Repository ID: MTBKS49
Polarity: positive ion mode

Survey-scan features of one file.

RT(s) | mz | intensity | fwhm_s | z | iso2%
603 | 162.993 | 4.2e1 | 15 | - | -
604 | 367.145 | 5.8e1 | 11 | 2 | -
604 | 297.244 | 7.0e1 | 18 | - | -
604 | 141.961 | 4.0e1 | 7 | - | -
605 | 140.996 | 8.8e1 | 16 | - | -
605 | 338.239 | 4.6e1 | 4 | - | -
606 | 346.300 | 8.6e1 | 15 | - | -
606 | 464.674 | 7.7e1 | 3 | 1 | -
607 | 623.286 | 8.4e1 | 21 | - | -
607 | 929.367 | 5.6e1 | 11 | - | -
607 | 209.192 | 1.0e2 | 14 | - | -
607 | 113.966 | 4.8e1 | 46 | - | -
608 | 254.222 | 6.3e1 | 14 | - | -
608 | 338.243 | 4.6e1 | 2 | - | -
608 | 397.233 | 4.0e1 | 3 | - | -
610 | 125.968 | 5.7e1 | 17 | - | -
610 | 338.237 | 4.5e1 | 4 | - | -
610 | 376.309 | 4.8e1 | 17 | - | -
610 | 477.279 | 4.6e1 | 4 | - | -
611 | 381.263 | 1.0e2 | 25 | - | -
612 | 140.991 | 1.1e2 | 7 | - | -
612 | 139.990 | 7.7e1 | 51 | - | -
612 | 243.886 | 5.9e1 | 32 | 1 | -
613 | 338.242 | 4.6e1 | 10 | - | -
613 | 199.174 | 3.9e1 | 12 | - | -
614 | 519.330 | 9.6e1 | 7 | - | -
614 | 149.023 | 4.6e1 | 4 | - | -
614 | 135.972 | 3.9e1 | 6 | - | -
616 | 928.361 | 6.8e1 | 4 | - | -
616 | 464.682 | 5.3e1 | 4 | - | -
616 | 367.146 | 5.1e1 | 16 | - | -
616 | 178.992 | 4.1e1 | 25 | - | -
616 | 213.151 | 1.0e2 | 23 | - | -
617 | 181.124 | 9.1e1 | 26 | - | -
617 | 304.265 | 5.8e1 | 4 | - | -
618 | 307.083 | 4.1e1 | 9 | - | -
619 | 532.205 | 4.0e1 | 20 | - | -
620 | 182.966 | 6.4e1 | 9 | - | -
621 | 145.957 | 8.4e1 | 18 | - | -
622 | 304.268 | 6.8e1 | 21 | - | -
622 | 154.972 | 4.9e1 | 7 | - | -
623 | 464.677 | 4.8e1 | 4 | - | -
623 | 293.211 | 3.9e1 | 11 | - | -
623 | 337.239 | 1.1e2 | 4 | - | -
623 | 243.888 | 5.8e1 | 4 | - | -
624 | 101.072 | 5.9e1 | 55 | - | -
626 | 520.339 | 6.5e1 | 8 | - | -
626 | 158.964 | 4.1e1 | 24 | - | -
627 | 623.289 | 7.2e1 | 18 | - | -
627 | 492.276 | 7.1e1 | 13 | - | -
627 | 100.958 | 4.4e1 | 18 | - | -
628 | 316.323 | 1.5e2 | 31 | - | -
628 | 313.274 | 5.5e1 | 4 | - | -
628 | 125.968 | 4.8e1 | 35 | - | -
629 | 182.966 | 6.7e1 | 6 | - | -
629 | 186.981 | 6.2e1 | 4 | - | -
629 | 313.278 | 6.0e1 | 24 | - | -
629 | 178.993 | 4.0e1 | 7 | - | -
629 | 142.993 | 4.3e1 | 16 | - | -
630 | 477.288 | 1.0e2 | 21 | - | -
630 | 452.247 | 5.1e1 | 6 | - | -
631 | 464.678 | 4.9e1 | 11 | - | -
632 | 354.292 | 3.9e1 | 5 | - | -
633 | 520.332 | 7.0e1 | 8 | - | -
634 | 407.259 | 1.1e2 | 31 | 1 | -
635 | 113.966 | 4.4e1 | 17 | - | -
635 | 452.248 | 4.6e1 | 7 | - | -
636 | 477.282 | 7.5e1 | 5 | - | -
636 | 140.998 | 7.3e1 | 9 | - | -
636 | 186.983 | 6.9e1 | 10 | - | -
637 | 142.991 | 4.4e1 | 17 | - | -
638 | 492.283 | 5.6e1 | 10 | - | -
639 | 154.969 | 5.8e1 | 109 | - | -
641 | 243.886 | 8.8e1 | 29 | - | -
643 | 186.982 | 7.0e1 | 6 | - | -
644 | 140.990 | 1.1e2 | 2 | - | -
646 | 100.960 | 4.8e1 | 7 | - | -
647 | 182.964 | 7.0e1 | 26 | - | -
648 | 245.884 | 4.5e1 | 18 | - | -
651 | 408.266 | 6.9e1 | 22 | - | -
651 | 316.327 | 4.2e1 | 9 | - | -
652 | 112.018 | 1.8e2 | 10 | - | -
652 | 111.521 | 5.0e1 | 3 | - | -
652 | 112.518 | 4.3e1 | 3 | - | -
653 | 101.010 | 9.5e1 | 454 | - | -
653 | 520.334 | 4.4e1 | 8 | - | -
654 | 433.280 | 5.7e1 | 7 | - | -
654 | 140.953 | 5.7e1 | 48 | - | -
654 | 397.385 | 4.2e1 | 15 | - | -
655 | 243.886 | 7.6e1 | 7 | 1 | -
657 | 147.936 | 1.0e2 | 118 | - | -
659 | 673.296 | 8.5e1 | 5 | - | -
659 | 433.275 | 6.1e1 | 17 | - | -
660 | 912.381 | 5.0e1 | 20 | - | -
661 | 149.026 | 5.4e1 | 78 | - | -
662 | 407.260 | 1.1e2 | 46 | - | -
663 | 141.989 | 3.9e1 | 14 | - | -
663 | 339.292 | 1.2e2 | 73 | - | -
664 | 137.969 | 4.4e1 | 4 | - | -
664 | 140.952 | 4.5e1 | 9 | - | -
665 | 673.308 | 1.2e2 | 27 | - | -
665 | 245.886 | 4.7e1 | 8 | - | -
667 | 672.315 | 1.2e2 | 17 | - | -
667 | 243.888 | 8.3e1 | 13 | - | -
669 | 507.209 | 6.5e1 | 24 | - | -
669 | 482.335 | 4.0e1 | 10 | - | -
670 | 479.301 | 9.3e1 | 31 | - | -
670 | 145.957 | 9.1e1 | 67 | - | -
671 | 391.282 | 4.0e1 | 30 | - | -
671 | 689.316 | 4.0e1 | 8 | - | -
672 | 100.959 | 4.2e1 | 19 | - | -
672 | 245.883 | 4.0e1 | 9 | - | -
673 | 243.888 | 7.5e1 | 5 | - | -
673 | 140.957 | 5.2e1 | 8 | - | -
673 | 186.983 | 7.1e1 | 100 | - | -
674 | 705.310 | 4.3e1 | 13 | - | -
674 | 141.986 | 4.2e1 | 3 | - | -
674 | 452.246 | 4.3e1 | 13 | - | -
675 | 397.390 | 6.2e1 | 5 | - | -
675 | 113.966 | 4.2e1 | 32 | - | -
675 | 433.279 | 6.1e1 | 9 | - | -
675 | 507.205 | 5.8e1 | 10 | - | -
675 | 451.286 | 4.1e1 | 23 | - | -
676 | 177.057 | 6.1e1 | 80 | - | -
676 | 101.508 | 1.0e2 | 520 | - | -
676 | 674.309 | 4.5e1 | 11 | - | -
677 | 408.269 | 6.9e1 | 12 | - | -
677 | 457.682 | 8.6e1 | 15 | 2 | -
678 | 140.953 | 4.4e1 | 8 | - | -
680 | 243.886 | 8.6e1 | 8 | - | -
680 | 100.962 | 4.0e1 | 4 | - | -
681 | 149.026 | 4.6e1 | 16 | - | -
681 | 672.324 | 7.7e1 | 11 | - | -
684 | 507.212 | 6.1e1 | 16 | - | -
684 | 140.997 | 8.1e1 | 11 | - | -
684 | 249.187 | 4.4e1 | 20 | - | -
686 | 397.386 | 8.1e1 | 26 | - | -
687 | 673.324 | 4.5e1 | 5 | - | -
690 | 139.990 | 8.6e1 | 100 | - | -
691 | 142.992 | 4.5e1 | 24 | - | -
694 | 145.957 | 1.0e2 | 33 | - | -
694 | 149.935 | 1.0e2 | 192 | - | -
695 | 140.955 | 4.3e1 | 14 | - | -
695 | 184.988 | 1.5e2 | 146 | - | -
695 | 111.521 | 6.0e1 | 8 | - | -
697 | 147.935 | 1.1e2 | 89 | - | -
698 | 243.887 | 8.8e1 | 13 | - | -
700 | 507.209 | 6.0e1 | 21 | - | -
700 | 133.975 | 5.6e1 | 5 | - | -
700 | 137.967 | 4.9e1 | 49 | - | -
700 | 140.993 | 1.1e2 | 8 | - | -
700 | 101.073 | 6.4e1 | 83 | - | -
701 | 140.988 | 1.1e2 | 5 | - | -
701 | 100.959 | 4.2e1 | 23 | - | -
702 | 245.885 | 4.6e1 | 16 | - | -
702 | 142.989 | 5.8e1 | 12 | - | -
703 | 433.274 | 7.5e1 | 25 | - | -
703 | 140.953 | 4.0e1 | 6 | - | -
705 | 149.026 | 5.0e1 | 24 | - | -
705 | 140.956 | 5.5e1 | 12 | - | -
705 | 221.119 | 5.1e1 | 27 | 1 | -
708 | 100.961 | 3.9e1 | 3 | - | -
714 | 433.274 | 5.8e1 | 17 | - | -
714 | 140.990 | 1.1e2 | 4 | - | -
715 | 599.431 | 4.0e1 | 18 | - | -
715 | 276.630 | 6.1e1 | 18 | - | -
716 | 277.183 | 1.8e2 | 27 | - | -
716 | 203.108 | 5.6e1 | 7 | - | -
718 | 140.997 | 7.9e1 | 4 | - | -
718 | 262.146 | 5.0e1 | 13 | - | -
719 | 221.117 | 4.3e1 | 12 | - | -
719 | 278.185 | 4.2e1 | 5 | - | -
720 | 114.960 | 4.3e1 | 51 | - | -
721 | 243.888 | 9.0e1 | 7 | - | -
723 | 140.991 | 1.0e2 | 7 | - | -
725 | 522.361 | 1.0e2 | 13 | - | -
725 | 673.292 | 5.7e1 | 5 | - | -
725 | 245.885 | 4.3e1 | 17 | - | -
726 | 397.387 | 7.1e1 | 25 | 1 | -
727 | 142.990 | 4.2e1 | 12 | - | -
727 | 140.958 | 5.8e1 | 7 | - | -
727 | 203.110 | 4.3e1 | 7 | - | -
728 | 145.957 | 8.8e1 | 5 | - | -
728 | 262.147 | 4.1e1 | 5 | - | -
728 | 243.887 | 8.7e1 | 7 | - | -
729 | 656.295 | 5.1e1 | 5 | - | -
729 | 262.143 | 4.2e1 | 6 | - | -
730 | 657.251 | 6.6e1 | 4 | - | -
731 | 149.025 | 6.4e1 | 20 | - | -
731 | 145.959 | 7.8e1 | 8 | - | -
732 | 154.966 | 3.9e1 | 4 | - | -
732 | 633.422 | 3.9e1 | 5 | - | -
733 | 309.208 | 6.0e1 | 4 | - | -
733 | 485.208 | 5.1e1 | 4 | - | -
733 | 671.279 | 4.5e1 | 15 | - | -
733 | 243.214 | 4.1e1 | 9 | - | -
733 | 523.362 | 8.6e1 | 13 | - | -
733 | 673.274 | 8.5e1 | 7 | - | -
734 | 687.301 | 6.1e1 | 7 | - | -
734 | 485.201 | 5.8e1 | 6 | - | -
